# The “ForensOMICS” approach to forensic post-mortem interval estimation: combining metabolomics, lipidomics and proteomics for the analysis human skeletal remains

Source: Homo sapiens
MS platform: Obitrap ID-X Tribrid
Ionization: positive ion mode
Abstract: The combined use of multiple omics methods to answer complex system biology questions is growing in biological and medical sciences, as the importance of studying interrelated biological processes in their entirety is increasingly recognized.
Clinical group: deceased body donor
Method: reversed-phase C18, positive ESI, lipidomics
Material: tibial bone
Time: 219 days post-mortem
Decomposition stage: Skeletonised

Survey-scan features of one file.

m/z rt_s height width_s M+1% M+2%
902.627 162 7.0e5 6 - -
554.462 162 4.6e5 6 - -
528.406 162 4.4e5 4 - -
470.351 162 4.4e5 6 28 -
749.037 162 4.4e5 5 - -
375.374 162 4.2e5 4 - -
397.358 162 4.2e5 5 30 -
1125.825 162 3.5e5 8 - -
480.389 162 3.0e5 4 - -
475.397 162 2.9e5 5 - -
598.488 162 2.8e5 6 - -
903.128 162 2.8e5 6 - -
379.362 162 2.7e5 4 - -
1169.851 162 2.6e5 22 - -
591.509 162 2.3e5 17 - -
395.356 162 2.2e5 6 - -
925.141 162 2.1e5 7 - -
722.497 162 2.1e5 7 - -
381.348 162 2.0e5 4 - -
784.576 162 2.0e5 5 - -
409.372 162 1.8e5 4 - -
516.439 162 1.8e5 4 - -
700.482 162 1.8e5 5 - -
801.060 162 1.7e5 3 - -
848.630 162 1.7e5 5 - -
586.450 162 1.7e5 9 - -
436.340 163 1.9e5 5 - -
474.394 164 7.2e5 6 - -
515.435 164 3.6e5 3 - -
608.097 164 3.4e5 6 - -
564.498 164 3.3e5 12 48 -
528.438 164 2.6e5 11 - -
622.773 164 2.5e5 2 - -
413.353 164 2.3e5 6 - -
423.374 164 2.3e5 5 - -
483.430 164 2.1e5 10 - -
664.512 164 1.9e5 7 - -
805.571 164 1.8e5 9 - -
656.453 164 1.7e5 14 - -
365.353 165 2.9e5 5 - -
